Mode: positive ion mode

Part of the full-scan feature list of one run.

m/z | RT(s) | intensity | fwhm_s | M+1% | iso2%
664.656 | 970 | 5.7e1 | 3 | - | -
661.644 | 970 | 2.8e1 | 4 | - | -
643.577 | 970 | 2.6e1 | 6 | - | -
653.674 | 970 | 2.5e1 | 19 | - | -
511.492 | 970 | 2.4e1 | 9 | - | -
186.148 | 970 | 1.8e1 | 5 | - | -
518.470 | 970 | 1.3e1 | 4 | - | -
538.533 | 971 | 6.3e1 | 11 | - | -
662.649 | 971 | 5.9e1 | 14 | - | -
520.481 | 971 | 2.7e1 | 14 | - | -
679.681 | 971 | 2.3e1 | 6 | - | -
506.464 | 971 | 1.9e1 | 3 | - | -
690.684 | 971 | 4.4e1 | 9 | - | -
630.597 | 971 | 4.2e1 | 7 | - | -
577.540 | 971 | 3.6e1 | 7 | - | -
615.561 | 971 | 2.9e1 | 15 | - | -
468.451 | 971 | 1.2e1 | 8 | - | -
526.531 | 972 | 4.7e1 | 5 | 43 | -
674.657 | 972 | 4.5e1 | 8 | - | -
647.631 | 972 | 3.6e1 | 10 | - | -
589.548 | 972 | 3.2e1 | 7 | - | -
273.167 | 972 | 3.1e1 | 25 | - | -
498.503 | 972 | 3.0e1 | 6 | - | -
598.519 | 972 | 2.9e1 | 7 | 59 | -
698.664 | 972 | 2.3e1 | 9 | - | -
730.721 | 972 | 2.1e1 | 4 | - | -
182.187 | 972 | 1.9e1 | 4 | - | -
707.718 | 972 | 1.7e1 | 4 | - | -
217.101 | 972 | 1.6e1 | 7 | - | -
681.592 | 972 | 1.5e1 | 3 | - | -
588.546 | 972 | 4.9e1 | 16 | - | -
674.645 | 972 | 4.6e1 | 3 | - | -
623.616 | 972 | 4.1e1 | 3 | - | -
670.615 | 972 | 2.9e1 | 4 | - | -
496.480 | 972 | 2.8e1 | 3 | - | -
102.129 | 972 | 2.3e1 | 4 | - | -
182.962 | 972 | 1.7e1 | 7 | - | -
391.287 | 972 | 1.5e1 | 3 | - | -
499.496 | 972 | 1.3e1 | 4 | - | -
304.975 | 972 | 1.3e1 | 3 | - | -
591.559 | 973 | 4.7e1 | 10 | - | -
441.302 | 973 | 4.4e1 | 4 | - | -
565.540 | 973 | 3.5e1 | 6 | - | -
549.508 | 973 | 3.3e1 | 8 | - | -
546.492 | 973 | 3.1e1 | 15 | - | -
140.998 | 973 | 2.9e1 | 4 | - | -
555.570 | 973 | 2.7e1 | 3 | - | -
556.584 | 973 | 2.6e1 | 5 | - | -
643.584 | 973 | 2.4e1 | 3 | - | -
613.547 | 973 | 1.9e1 | 6 | - | -
158.961 | 973 | 1.9e1 | 5 | - | -
571.487 | 973 | 1.8e1 | 5 | - | -
666.564 | 973 | 1.2e1 | 2 | - | -
638.655 | 973 | 4.9e1 | 8 | - | -
534.495 | 973 | 4.1e1 | 22 | - | -
586.530 | 973 | 3.1e1 | 15 | - | -
657.612 | 973 | 2.7e1 | 4 | - | -
665.677 | 973 | 2.4e1 | 2 | - | -
525.512 | 973 | 2.2e1 | 9 | - | -
519.460 | 973 | 1.3e1 | 3 | - | -
676.660 | 974 | 5.1e1 | 11 | - | -
672.631 | 974 | 4.3e1 | 19 | - | -
510.489 | 974 | 3.9e1 | 5 | - | -
631.593 | 974 | 3.4e1 | 11 | - | -
498.497 | 974 | 2.3e1 | 4 | - | -
338.331 | 974 | 2.3e1 | 5 | - | -
362.929 | 974 | 1.2e1 | 3 | - | -
610.619 | 974 | 6.1e1 | 11 | - | -
524.518 | 974 | 4.9e1 | 11 | - | -
508.484 | 974 | 3.5e1 | 18 | - | -
397.287 | 974 | 2.2e1 | 13 | - | -
744.730 | 974 | 2.2e1 | 6 | - | -
635.630 | 975 | 4.4e1 | 6 | - | -
658.615 | 975 | 4.4e1 | 4 | 56 | -
704.685 | 975 | 3.8e1 | 6 | - | -
690.673 | 975 | 3.6e1 | 6 | - | -
647.620 | 975 | 3.5e1 | 3 | - | -
184.983 | 975 | 3.4e1 | 9 | - | -
243.877 | 975 | 2.1e1 | 4 | - | -
693.718 | 975 | 1.9e1 | 5 | - | -
492.446 | 975 | 1.8e1 | 3 | - | -
430.906 | 975 | 1.7e1 | 8 | - | -
550.523 | 975 | 6.3e1 | 9 | - | -
526.521 | 975 | 4.9e1 | 7 | - | -
692.703 | 975 | 4.8e1 | 8 | - | -
574.525 | 975 | 4.3e1 | 6 | - | -
686.651 | 975 | 3.6e1 | 5 | - | -
601.549 | 975 | 2.9e1 | 4 | - | -
598.608 | 975 | 2.8e1 | 5 | - | -
583.608 | 975 | 2.6e1 | 5 | - | -
542.564 | 975 | 1.6e1 | 4 | - | -
362.923 | 975 | 1.2e1 | 5 | - | -
644.607 | 976 | 5.0e1 | 8 | - | -
609.605 | 976 | 4.5e1 | 7 | - | -
512.509 | 976 | 3.6e1 | 16 | 42 | -
215.125 | 976 | 3.1e1 | 6 | - | -
700.668 | 976 | 2.6e1 | 4 | - | -
671.630 | 976 | 2.3e1 | 7 | - | -
141.986 | 976 | 2.2e1 | 6 | - | -
717.706 | 976 | 2.1e1 | 3 | - | -
